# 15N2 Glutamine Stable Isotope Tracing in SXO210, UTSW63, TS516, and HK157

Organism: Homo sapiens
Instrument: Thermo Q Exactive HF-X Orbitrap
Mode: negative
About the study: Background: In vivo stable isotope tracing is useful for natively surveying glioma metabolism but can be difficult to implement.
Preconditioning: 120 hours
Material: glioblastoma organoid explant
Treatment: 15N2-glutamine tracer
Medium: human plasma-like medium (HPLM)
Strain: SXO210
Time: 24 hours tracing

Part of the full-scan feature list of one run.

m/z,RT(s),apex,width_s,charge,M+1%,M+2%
157.012,378,1.8e5,10,-,-,-
103.040,378,1.8e5,35,-,-,-
89.372,378,1.2e5,12,-,-,-
328.984,378,1.1e5,16,-,-,-
210.959,378,9.7e4,12,-,-,-
300.492,378,9.5e4,13,-,-,-
113.281,378,9.0e4,12,-,-,-
146.983,378,7.2e4,8,-,-,-
186.049,380,3.3e5,10,-,-,-
71.014,380,2.5e5,10,-,-,-
101.062,380,1.9e5,7,-,-,-
88.679,380,1.4e5,12,-,-,-
99.009,380,1.2e5,12,-,-,-
256.995,380,1.1e5,10,-,-,-
77.812,381,8.3e4,14,-,-,-
89.027,382,5.2e5,13,-,-,-
89.030,382,3.9e5,13,-,-,-
89.018,382,3.8e5,13,-,-,-
262.955,382,2.6e5,29,-,-,-
246.981,382,2.6e5,7,-,-,-
140.986,382,2.2e5,9,-,-,-
89.055,382,1.9e5,12,-,-,-
238.994,382,1.7e5,15,-,-,-
88.993,382,1.1e5,15,-,-,-
121.039,382,1.0e5,59,-,-,-
360.932,382,9.1e4,10,-,-,-
135.045,382,7.0e4,17,-,-,-
322.972,382,6.1e4,8,-,-,-
328.045,383,2.1e5,8,-,-,-
117.056,383,1.4e5,10,-,-,-
199.170,383,1.2e5,9,-,-,-
124.040,383,1.1e5,8,-,-,-
352.105,383,8.3e4,8,-,-,-
269.212,383,8.2e4,8,-,-,-
271.105,383,7.2e4,7,-,-,-
225.211,384,1.5e5,13,-,-,-
94.981,385,3.7e5,16,-,-,-
94.995,385,1.5e5,9,-,-,-
126.031,385,9.8e4,12,-,-,-
263.012,385,9.6e4,10,-,-,-
143.021,385,9.5e4,36,-,-,-
141.013,385,9.1e4,4,-,-,-
352.988,385,8.5e4,6,-,-,-
165.058,385,6.8e4,7,-,-,-
118.969,385,6.5e4,6,-,-,-
152.029,387,9.6e5,11,1,10,-
105.019,387,4.5e5,13,-,-,-
152.023,387,2.6e5,9,-,-,-
214.022,387,2.2e5,9,-,-,-
172.830,387,1.4e5,11,-,-,-
233.029,387,8.4e4,8,-,-,-
303.059,387,7.6e4,5,-,-,-
236.003,387,7.5e4,9,-,-,-
91.004,387,7.4e4,4,-,-,-
123.056,387,7.0e4,6,-,-,-
374.992,387,6.0e4,8,-,-,-
164.979,387,5.6e4,7,-,-,-
173.008,388,9.7e4,8,-,-,-
341.015,388,5.7e4,5,-,-,-
325.041,389,1.1e5,7,-,-,-
108.020,390,2.0e5,8,-,-,-
229.134,390,1.2e5,12,-,-,-
307.112,391,3.8e5,12,-,-,-
168.836,391,1.8e5,11,-,-,-
215.129,391,6.8e4,13,-,-,-
89.009,393,3.6e5,7,-,-,-
151.061,393,1.4e5,12,-,-,-
150.992,393,9.9e4,12,-,-,-
151.031,393,6.6e4,8,-,-,-
138.019,395,7.6e4,8,-,-,-
74.025,396,4.1e5,5,-,-,-
114.936,396,3.2e5,13,-,-,-
140.986,396,2.0e5,6,-,-,-
198.038,396,1.3e5,9,-,-,-
85.029,396,1.1e5,5,-,-,-
84.991,396,9.8e4,14,-,-,-
156.912,396,7.0e4,31,-,-,-
308.115,396,6.1e4,9,-,-,-
181.014,396,5.7e4,4,-,-,-
209.004,397,5.4e4,16,-,-,-
141.012,397,5.2e4,10,-,-,-
282.084,400,7.2e4,10,-,-,-
114.078,400,5.3e4,9,-,-,-
187.042,401,7.0e5,8,-,-,-
196.059,401,2.8e5,10,-,-,-
115.059,401,2.1e5,9,-,-,-
198.074,401,1.8e5,10,-,-,-
278.929,401,1.1e5,16,-,-,-
117.069,401,5.9e4,12,-,-,-
242.966,402,4.4e5,24,-,-,-
132.982,402,2.6e5,45,-,-,-
157.994,402,1.5e5,62,-,-,-
151.029,402,1.3e5,8,-,-,-
219.077,402,8.2e4,7,-,-,-
165.024,402,5.8e4,14,-,-,-
463.012,402,5.6e4,23,-,-,-
244.965,403,3.4e5,25,-,-,-
73.029,403,2.2e5,12,-,-,-
92.975,403,1.1e5,21,-,-,-
105.019,404,8.9e5,16,-,-,-
202.987,404,4.6e5,24,1,8,-
103.040,404,1.6e5,15,-,-,-
120.035,404,1.4e5,20,-,-,-
85.029,404,1.3e5,20,-,-,-
138.019,404,9.9e4,35,-,-,-
256.086,404,9.3e4,17,-,-,-
226.954,404,8.8e4,13,-,-,-
134.047,404,7.6e4,20,-,-,-
124.004,404,6.6e4,12,-,-,-
162.077,404,6.1e4,22,-,-,-
129.019,405,6.9e5,16,-,-,-
142.975,405,5.6e5,24,-,-,-
259.073,405,5.4e5,9,1,10,-
112.985,405,3.7e5,24,-,-,-
128.062,405,1.5e5,6,-,-,-
150.017,405,1.2e5,7,-,-,-
388.115,405,1.1e5,6,-,-,-
322.069,405,1.1e5,7,-,-,-
497.172,405,1.1e5,5,-,-,-
79.957,405,9.9e4,7,-,-,-
128.008,405,9.4e4,12,-,-,-
160.977,405,8.6e4,27,-,-,-
187.010,405,8.5e4,30,-,-,-
341.076,405,8.4e4,8,-,-,-
395.080,405,8.3e4,8,-,-,-
184.028,405,6.7e4,6,-,-,-
241.973,405,5.5e4,32,-,-,-
238.088,405,5.4e4,7,-,-,-
114.019,406,2.7e5,43,-,-,-
210.038,406,2.7e5,9,-,-,-
116.928,406,2.4e5,13,-,-,-
335.068,406,2.2e5,8,-,-,-
91.004,406,1.8e5,9,-,-,-
141.048,406,1.7e5,17,-,-,-
165.058,406,1.1e5,10,-,-,-
401.097,406,9.4e4,8,-,-,-
213.013,406,7.2e4,9,-,-,-
211.035,406,6.8e4,10,-,-,-
263.899,406,6.7e4,6,-,-,-
238.091,406,6.4e4,7,-,-,-
136.863,406,6.0e4,21,-,-,-
338.998,406,5.8e4,22,-,-,-
261.902,406,5.5e4,7,-,-,-
319.094,408,6.2e5,9,1,10,-
275.047,408,1.7e5,9,-,-,-
234.976,408,1.0e5,48,-,-,-
237.084,408,1.0e5,8,-,-,-
513.146,408,8.3e4,5,-,-,-
295.050,408,7.9e4,8,-,-,-
354.972,408,6.7e4,14,-,-,-
417.071,408,6.5e4,7,-,-,-
195.855,408,5.4e4,6,-,-,-
228.950,408,5.3e4,15,-,-,-
174.992,409,8.8e5,30,-,-,-
240.969,409,8.5e5,24,-,-,-
201.025,409,7.8e5,24,1,7,-
170.833,409,5.4e5,9,-,-,-
142.020,409,5.2e5,52,1,19,-
168.836,409,3.6e5,9,-,-,-
158.989,409,2.8e5,43,-,-,-
172.830,409,2.6e5,9,-,-,-
299.006,409,2.3e5,36,-,-,-
381.009,409,1.3e5,32,-,-,-
141.013,409,1.2e5,18,-,-,-
174.829,409,1.1e5,9,-,-,-
146.966,409,1.1e5,17,-,-,-
256.995,409,1.0e5,24,-,-,-
232.924,409,9.7e4,16,-,-,-
237.023,409,9.4e4,10,-,-,-
112.004,409,8.0e4,10,-,-,-
172.832,409,6.9e4,12,-,-,-
197.852,409,5.4e4,10,-,-,-
115.003,410,5.4e5,14,-,-,-
140.986,410,3.0e5,14,-,-,-
119.011,410,1.2e5,10,-,-,-
119.059,410,1.1e5,9,-,-,-
164.981,410,9.5e4,12,-,-,-
396.983,410,8.3e4,25,-,-,-
167.057,410,6.3e4,53,-,-,-
278.986,412,8.1e4,6,-,-,-
360.989,412,7.3e4,44,-,-,-
384.893,412,5.7e4,21,-,-,-
224.165,415,1.2e5,29,-,-,-
259.013,415,1.1e5,9,-,-,-
318.096,415,6.9e4,9,-,-,-
283.078,415,6.4e4,6,-,-,-
347.033,415,6.1e4,9,-,-,-
105.021,415,5.5e4,24,-,-,-
374.992,415,5.4e4,23,-,-,-
283.029,416,1.2e5,10,-,-,-
256.059,416,1.1e5,8,-,-,-
220.996,416,1.0e5,29,-,-,-
544.237,416,8.3e4,9,-,-,-
215.033,417,5.0e5,10,1,7,40
140.986,417,3.6e5,5,-,-,-
119.036,417,3.6e5,5,-,-,-
206.103,417,3.6e5,9,-,-,-
215.023,417,3.3e5,9,-,-,-
132.868,417,2.9e5,24,-,-,-
89.040,417,1.8e5,5,-,-,-
141.020,417,1.6e5,21,-,-,-
119.010,417,1.4e5,13,-,-,-
71.014,417,1.4e5,10,-,-,-
203.023,417,1.3e5,24,-,-,-
127.003,417,1.2e5,13,-,-,-
202.026,417,1.0e5,24,-,-,-
134.866,417,9.9e4,5,-,-,-
141.021,417,9.7e4,15,-,-,-
144.030,417,8.0e4,11,-,-,-
423.019,417,5.8e4,7,-,-,-
304.965,417,5.6e4,8,-,-,-
183.027,418,2.3e5,10,-,-,-
179.056,418,1.8e5,13,-,-,-
124.991,418,1.6e5,9,-,-,-
302.122,418,1.0e5,13,-,-,-
139.038,418,8.0e4,11,-,-,-
265.030,418,7.2e4,11,-,-,-
185.045,418,5.9e4,16,-,-,-
146.082,420,7.2e5,5,-,-,-
262.069,420,4.0e5,10,1,9,-
89.040,420,2.6e5,16,-,-,-
202.048,420,2.3e5,10,-,-,-
114.936,420,2.2e5,16,-,-,-
278.043,420,1.6e5,9,-,-,-
140.986,420,1.6e5,5,-,-,-
218.022,420,1.4e5,10,-,-,-
157.062,420,1.3e5,17,-,-,-
128.010,420,1.3e5,10,-,-,-
163.040,420,1.2e5,10,-,-,-
300.025,420,8.6e4,11,-,-,-
305.023,420,7.6e4,38,-,-,-
242.052,420,6.6e4,20,-,-,-
136.040,420,5.7e4,40,-,-,-
344.072,420,5.2e4,8,-,-,-
222.134,421,5.7e5,18,-,-,-
102.019,421,4.7e5,13,-,-,-
137.035,421,3.2e5,8,-,-,-
119.059,421,1.4e5,16,-,-,-
284.051,421,1.3e5,13,-,-,-
201.113,421,1.2e5,9,-,-,-
84.991,421,1.1e5,36,-,-,-
382.028,421,8.3e4,10,-,-,-
93.046,421,7.7e4,7,-,-,-
164.035,421,6.9e4,32,-,-,-
168.050,421,6.8e4,6,-,-,-
208.119,421,6.7e4,18,-,-,-
366.054,421,6.2e4,6,-,-,-
141.055,421,5.6e4,9,-,-,-
72.993,423,1.7e5,35,-,-,-
114.936,424,1.8e5,6,-,-,-
157.036,424,5.3e4,10,-,-,-
286.973,425,7.1e4,28,-,-,-
87.009,426,4.8e5,5,-,-,-
146.966,426,1.1e5,14,-,-,-
166.993,426,5.6e4,38,-,-,-
75.009,427,6.5e5,25,-,-,-
140.986,427,2.8e5,5,-,-,-
89.009,427,2.1e5,7,-,-,-
302.947,427,1.1e5,32,-,-,-
426.961,427,8.3e4,10,-,-,-
223.138,427,6.8e4,14,-,-,-
156.998,428,1.4e5,11,-,-,-
318.921,428,9.7e4,28,-,-,-
119.038,428,7.6e4,11,-,-,-
143.991,429,1.1e5,15,-,-,-
228.099,429,8.0e4,10,-,-,-
154.998,429,6.1e4,14,-,-,-
166.054,431,9.5e5,39,-,-,-
165.058,431,2.0e5,8,-,-,-
136.007,431,1.9e5,13,-,-,-
183.974,431,1.4e5,48,-,-,-
179.035,431,8.9e4,28,-,-,-
141.013,431,8.3e4,18,-,-,-
102.056,432,7.1e5,9,1,5,-
99.006,432,6.8e5,18,-,-,-
180.088,432,1.1e5,22,-,-,-
263.012,432,8.5e4,20,-,-,-
286.916,432,6.9e4,24,-,-,-
181.072,433,5.1e5,10,-,-,-
246.981,433,2.1e5,33,-,-,-
165.015,433,1.8e5,7,-,-,-
147.946,433,1.7e5,47,-,-,-
197.852,433,1.6e5,14,-,-,-
142.996,433,1.3e5,33,-,-,-
195.855,433,1.1e5,14,-,-,-
149.944,433,9.4e4,26,-,-,-
328.984,433,9.4e4,23,-,-,-
217.048,433,7.4e4,23,-,-,-
384.950,433,6.6e4,28,-,-,-
313.931,433,5.6e4,12,-,-,-
86.025,433,5.5e4,45,-,-,-
165.024,434,1.5e5,6,-,-,-
141.021,434,8.1e4,7,-,-,-
184.059,434,7.0e4,9,-,-,-
124.004,434,6.1e4,26,-,-,-
140.986,435,2.6e5,12,-,-,-
267.009,435,8.2e4,7,-,-,-
195.044,435,8.0e4,9,-,-,-
234.999,435,7.7e4,7,-,-,-
194.988,435,5.4e4,9,-,-,-
220.944,436,2.0e5,33,-,-,-
122.022,436,1.9e5,67,-,-,-
119.011,436,1.4e5,15,-,-,-
204.970,436,1.2e5,28,-,-,-
220.887,436,9.9e4,18,-,-,-
196.983,436,9.2e4,18,-,-,-
271.105,436,8.4e4,60,-,-,-
168.989,436,7.0e4,40,-,-,-
78.959,436,6.7e4,7,-,-,-
368.919,436,5.5e4,26,-,-,-
154.014,438,7.1e4,22,-,-,-
121.026,438,6.2e4,18,-,-,-
181.009,440,2.4e5,32,-,-,-
141.019,440,1.7e5,12,-,-,-
141.048,440,1.2e5,17,-,-,-
181.029,440,9.0e4,12,-,-,-
192.088,440,6.9e4,16,-,-,-
165.010,440,6.0e4,22,-,-,-
80.012,440,5.7e4,24,-,-,-
152.002,441,6.3e5,9,1,5,-
114.936,441,2.2e5,39,-,-,-
132.030,441,1.3e5,9,-,-,-
137.996,441,1.1e5,39,-,-,-
155.037,441,9.9e4,18,-,-,-
302.890,441,8.2e4,28,-,-,-
369.098,441,7.6e4,9,-,-,-
384.117,441,7.3e4,8,-,-,-
209.023,441,6.6e4,17,-,-,-
456.857,441,6.4e4,21,-,-,-
127.040,441,6.2e4,18,-,-,-
314.928,441,5.7e4,16,-,-,-
164.039,441,5.6e4,6,-,-,-
212.835,441,5.4e4,37,-,-,-
165.058,442,3.6e5,23,-,-,-
127.076,442,3.4e5,8,-,-,-
218.919,442,7.6e4,14,-,-,-
208.991,442,7.2e4,15,-,-,-
218.778,442,6.3e4,14,-,-,-
340.924,443,1.4e5,18,-,-,-
247.040,443,7.0e4,8,-,-,-
141.980,443,6.0e4,9,-,-,-
139.984,444,8.4e5,8,-,-,-
383.114,444,3.3e5,12,-,-,-
245.043,444,1.8e5,15,-,-,-
156.993,444,1.4e5,12,-,-,-
121.039,444,9.8e4,14,-,-,-
204.913,444,8.5e4,30,-,-,-
248.057,444,8.0e4,28,-,-,-
304.981,444,7.1e4,8,-,-,-
522.886,444,6.3e4,6,-,-,-
99.020,444,6.3e4,23,-,-,-
133.992,444,5.5e4,22,-,-,-
176.983,444,5.4e4,20,-,-,-
286.970,444,5.4e4,9,-,-,-
165.015,446,2.9e5,8,-,-,-
113.024,446,2.8e5,37,-,-,-
176.826,446,1.9e5,8,-,-,-
221.024,446,1.6e5,24,-,-,-
302.880,446,1.0e5,12,-,-,-
118.969,446,9.8e4,26,-,-,-
192.051,446,7.6e4,12,-,-,-
440.883,446,6.4e4,14,-,-,-
172.915,446,6.4e4,23,-,-,-
239.140,446,5.3e4,24,-,-,-
174.829,447,6.6e5,13,-,-,-
275.054,447,5.7e5,16,1,13,36
174.827,447,3.2e5,12,-,-,-
336.898,447,2.9e5,18,-,-,-
140.986,447,2.7e5,25,-,-,-
214.783,447,2.2e5,12,-,-,-
216.780,447,1.9e5,12,-,-,-
239.077,447,1.9e5,15,-,-,-
298.886,447,1.8e5,16,-,-,-
212.785,447,1.7e5,13,-,-,-
77.040,447,7.3e4,23,-,-,-
220.916,447,7.1e4,13,-,-,-
312.172,447,7.0e4,17,-,-,-
218.779,447,6.9e4,7,-,-,-
304.878,447,6.2e4,16,-,-,-
784.150,447,6.2e4,8,-,-,-
112.040,447,5.4e4,30,-,-,-
300.883,448,2.2e5,14,-,-,-
212.023,448,1.7e5,7,-,-,-
254.961,448,1.4e5,26,-,-,-
122.976,448,1.4e5,29,-,-,-
418.901,448,1.0e5,12,-,-,-
538.860,448,9.2e4,12,-,-,-
326.187,448,7.9e4,10,-,-,-
103.957,448,5.5e4,31,-,-,-
116.972,449,2.8e5,30,-,-,-
261.061,449,8.6e4,7,-,-,-
144.975,449,6.4e4,21,-,-,-
92.928,449,5.8e4,7,-,-,-
262.909,449,5.6e4,20,-,-,-
166.054,450,8.4e5,30,-,-,-
283.068,450,3.0e5,9,-,-,-
339.200,450,2.5e5,17,-,-,-
288.909,450,2.4e5,11,-,-,-
155.947,450,1.3e5,24,-,-,-
154.950,450,9.9e4,8,-,-,-
